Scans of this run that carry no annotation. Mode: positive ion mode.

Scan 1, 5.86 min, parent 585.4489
strong (>30%): 585.4473
weak (<5%): 68.9966 123.0044 137.0229 173.0479 193.0567 195.0734 197.0503 209.0527 223.0742 239.1069 249.0868 253.0863 323.1302 329.1463 333.1552 339.1338 349.1790 351.1614 385.1622 427.2401 461.2897 474.3103 530.3730 541.4534 582.4863 583.3072 583.4703

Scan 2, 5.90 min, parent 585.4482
strong (>30%): 583.4730 585.4487
medium (5-30%): 123.0048 137.0219 149.0224 181.0564 193.0572 209.0532 223.0717 237.0881 249.0876 311.1304 329.1423 474.3014 502.3724 529.4265 558.0166 582.4807 583.3047
weak (<5%): 109.0629 137.0618 235.1052 279.1037 327.1286 353.1433 361.1750 362.1769 413.3159

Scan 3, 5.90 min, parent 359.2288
strong (>30%): 359.2274
weak (<5%): 109.0278 123.0434 303.1088 357.1429 357.2386

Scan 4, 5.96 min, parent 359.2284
strong (>30%): 359.2299
medium (5-30%): 357.1363
weak (<5%): 87.9783 125.0235 147.0456 193.0561 197.0477 357.2397

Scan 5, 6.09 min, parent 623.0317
strong (>30%): 477.9844 540.0024 558.0135 623.0338
medium (5-30%): 123.0051 237.0883 287.9272 289.9255 295.1355 323.1301 329.9458 331.9408 349.9510 351.9482 352.9329 391.9628 393.9597 413.9670 415.9623 455.9765 457.9729 475.9857 478.9797 495.9965 541.0040 559.0119 620.4504 621.4173

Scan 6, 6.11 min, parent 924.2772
strong (>30%): 299.0458 355.0579 356.0586 359.0168 371.0909 429.0802
medium (5-30%): 167.0253 223.0406 225.0205 239.0730 284.9922 297.0657 300.0459 357.0569 360.0179 361.0160 372.0921 373.0771 415.0307 430.0818 431.0787 445.1142 446.1143
weak (<5%): 281.0329 285.9911 301.0458 303.0048 341.0048

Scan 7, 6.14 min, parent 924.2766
strong (>30%): 299.0455 355.0579 356.0575 359.0169 371.0901
medium (5-30%): 167.0258 223.0406 225.0175 239.0727 284.9917 297.0673 300.0476 303.0044 357.0541 360.0154 361.0130 372.0899 373.0751 429.0805 430.0837 431.0803 445.1134
weak (<5%): 149.0108 281.0325 285.9911 301.0461 446.1140 503.1083

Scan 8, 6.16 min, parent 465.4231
strong (>30%): 465.4218
medium (5-30%): 237.0855 463.2595
weak (<5%): 97.0221 121.0637 122.0585 123.0051 124.0486 137.0644 157.0534 179.0735 181.0530 195.0741 215.1010 223.0716 235.1120 249.0923 251.1094 277.1164 293.1130 295.1333 309.1135 381.1358 405.2196 407.1944 407.2387 409.2080 463.1969

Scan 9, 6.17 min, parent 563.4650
strong (>30%): 209.0923 237.0900
medium (5-30%): 153.0220 181.0212 191.0801 210.0967 238.0933
weak (<5%): 219.0785 265.1603 293.1562

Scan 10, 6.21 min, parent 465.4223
strong (>30%): 465.4219
medium (5-30%): 223.0690 463.2591
weak (<5%): 123.0033 123.0420 136.0419 156.0414 169.0173 170.0599 179.0412 181.0595 183.0353 191.0782 207.0746 209.0884 235.0716 235.1090 237.0835 263.1079 277.1574 293.1219 337.1572 379.1400 391.2080 405.2256 407.2331 409.2108 463.3014

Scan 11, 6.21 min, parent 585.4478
strong (>30%): 585.4473
medium (5-30%): 137.0213 179.0403 181.0557 197.0521 209.0532 211.0711 221.0929 235.1138 237.0859 251.0693 251.1024 253.0887 283.2474 293.1510 295.1003 295.1338 323.1334 329.1504 337.1524 353.1851 383.1677 529.3810 558.0129 579.9276 582.2950 583.2744 583.5043

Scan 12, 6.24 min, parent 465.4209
strong (>30%): 465.4219
medium (5-30%): 209.0526 223.0705 463.2649
weak (<5%): 119.0484 123.0047 124.0537 124.9811 179.0393 181.0554 193.0522 211.0721 235.1168 237.0839 249.0877 279.1017 279.1364 293.1525 295.1334 297.2206 334.1551 335.1735 337.1459 351.1690 391.1970 405.2112 405.2525 463.2234

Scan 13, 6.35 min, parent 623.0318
strong (>30%): 477.9832 540.0029 623.0311
medium (5-30%): 287.9334 331.9375 351.9471 371.9568 393.9622 413.9673 415.9622 455.9817 457.9729 475.9926 541.0082 558.0151 621.4256
weak (<5%): 123.0022 137.0203 195.0726 211.0722 289.9208 295.1356 333.9304 337.1880 349.9495 353.9453 411.9724 478.9805

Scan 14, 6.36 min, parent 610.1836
strong (>30%): 167.0247 239.0731 284.9937 299.0452 355.0576 356.0587
medium (5-30%): 72.9981 91.0135 149.0111 221.0600 240.0748 241.0702 281.0351 285.9914 286.9920 300.0463 301.0436 303.0048 344.9626 357.0566 359.0168 373.0672 400.9743 415.0265 418.9878 419.9886 420.9879 489.0537

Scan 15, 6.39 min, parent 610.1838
strong (>30%): 167.0246 239.0732 284.9925 299.0452 355.0568 356.0587 418.9850
medium (5-30%): 72.9983 91.0136 149.0122 168.0253 221.0589 225.0209 240.0753 241.0722 281.0322 285.9906 286.9925 300.0477 301.0433 303.0053 344.9630 357.0554 373.0679 415.0260 419.9874 420.9851 489.0468

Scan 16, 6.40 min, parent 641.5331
strong (>30%): 641.5345
weak (<5%): 123.0047 124.0494 179.0409 181.0535 183.0341 209.0533 211.0707 213.0852 223.0739 237.0867 251.1003 269.1177 281.1184 295.1339 307.1363 309.1178 309.1524 311.1245 323.1244 329.1465 351.1667 367.1917 369.1790 411.1900 559.5218 639.3288 639.3953

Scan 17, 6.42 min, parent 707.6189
strong (>30%): 707.6182
weak (<5%): 123.0052 137.0191 195.0725 197.0518 237.0874 238.0955 255.0993 267.1030 295.0985 309.1127 363.1616 365.1454 385.1804 395.1541 403.2722 411.1884 495.2599 496.2688 551.3251 552.3273 607.3964 608.3905 704.5341 704.6256 705.3879 705.5152 705.6386

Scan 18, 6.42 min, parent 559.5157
strong (>30%): 559.5152
weak (<5%): 122.0572 123.0044 137.0257 138.0304 179.0393 181.0600 195.0716 197.0526 209.0525 211.0660 225.0488 237.0890 237.1223 239.1019 251.0776 251.1118 255.0996 265.0870 267.1328 295.1372 310.3022 519.2512 557.2599 557.3091 557.3810 557.4338 557.4901

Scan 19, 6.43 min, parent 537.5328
strong (>30%): 282.2623
medium (5-30%): 281.2776 283.2645 299.2897 363.1594
weak (<5%): 123.0042 209.0524 223.0734 254.2273 284.2708 307.0905 497.2745 537.5291

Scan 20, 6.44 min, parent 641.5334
strong (>30%): 641.5330
medium (5-30%): 197.0540 222.0977 269.1187 295.1337 337.1470 351.2047 559.5154 639.3785 639.4171
weak (<5%): 121.0239 124.0488 165.0828 181.0543 195.0721 223.0696 237.0852 251.0996 253.1197 295.0988 313.1443 339.1315 353.1468 367.1549 383.1493 385.1750 560.5325 639.3256

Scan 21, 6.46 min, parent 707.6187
strong (>30%): 707.6182
weak (<5%): 123.0042 137.0245 139.0405 195.0712 235.1062 237.0909 255.1014 267.1047 305.1162 312.2898 325.1419 329.1429 343.1541 365.1797 367.1642 387.1909 495.2656 496.2664 551.3314 663.4455 704.6243 705.3935 705.5098 705.5673 705.6365

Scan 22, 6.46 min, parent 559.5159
strong (>30%): 559.5131
medium (5-30%): 123.0042 193.0543 209.0539 557.4423 557.4916
weak (<5%): 137.0205 144.0150 151.1158 165.0204 181.0556 195.0702 197.0537 217.0818 223.0706 255.1030 277.1202 279.1024 283.1031 293.1141 295.1263 297.1459 309.1138 329.1491 333.1893 367.1919 409.2101 557.3121

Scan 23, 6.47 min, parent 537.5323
strong (>30%): 282.2613
medium (5-30%): 123.0038 209.0525 281.2777 283.2642 299.2885 307.0947 363.1592 497.2694
weak (<5%): 111.0380 124.0495 181.0545 193.0574 223.0720 235.1069 271.0969 277.1264 279.0995 284.2680 291.1379 295.1372 300.2931 351.1591 367.2017 419.2238 441.2137 498.2756 535.2659

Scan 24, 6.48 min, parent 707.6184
strong (>30%): 707.6182
weak (<5%): 181.0526 323.1316 495.2612 551.3301 607.3941 704.6264 705.3743 705.5092 705.5478

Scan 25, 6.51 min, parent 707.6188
strong (>30%): 707.6184
weak (<5%): 137.0215 209.0534 237.0901 495.2567 551.3235 705.3804 705.5269

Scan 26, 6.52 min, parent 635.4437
strong (>30%): 635.4456
medium (5-30%): 197.0532 243.1135 255.1001 329.1424 620.4243 621.4313 633.3422 633.4552
weak (<5%): 138.0269 151.0393 151.1154 181.0571 198.0535 269.1161 270.1208 271.1002 317.1940 321.1526 335.1990 349.1921 379.1623 393.1752 578.3815 579.3829 605.3948 606.4001 633.5817

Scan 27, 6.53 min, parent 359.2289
strong (>30%): 359.2280
medium (5-30%): 357.2461
weak (<5%): 123.0088 123.0803 137.0637 181.0500 357.2093

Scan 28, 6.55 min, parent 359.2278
strong (>30%): 359.2281
medium (5-30%): 357.1386 357.2475
weak (<5%): 123.0059 209.0559

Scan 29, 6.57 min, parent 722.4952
strong (>30%): 495.2613 551.3271 607.3909 685.4380
medium (5-30%): 439.1973 496.2647 552.3292 608.3950 663.4555 664.4579 686.4404
weak (<5%): 440.2030 553.3337 609.3987 665.4638

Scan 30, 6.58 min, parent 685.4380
strong (>30%): 685.4378
weak (<5%): 497.2668

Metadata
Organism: Pseudo-nitzschia multistriata
Mass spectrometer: impact HD
Sample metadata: extract: methanol; C18 solid phase extraction; material: culture supernatant (exometabolome)
Project: Pseudo-nitzschia multistriata
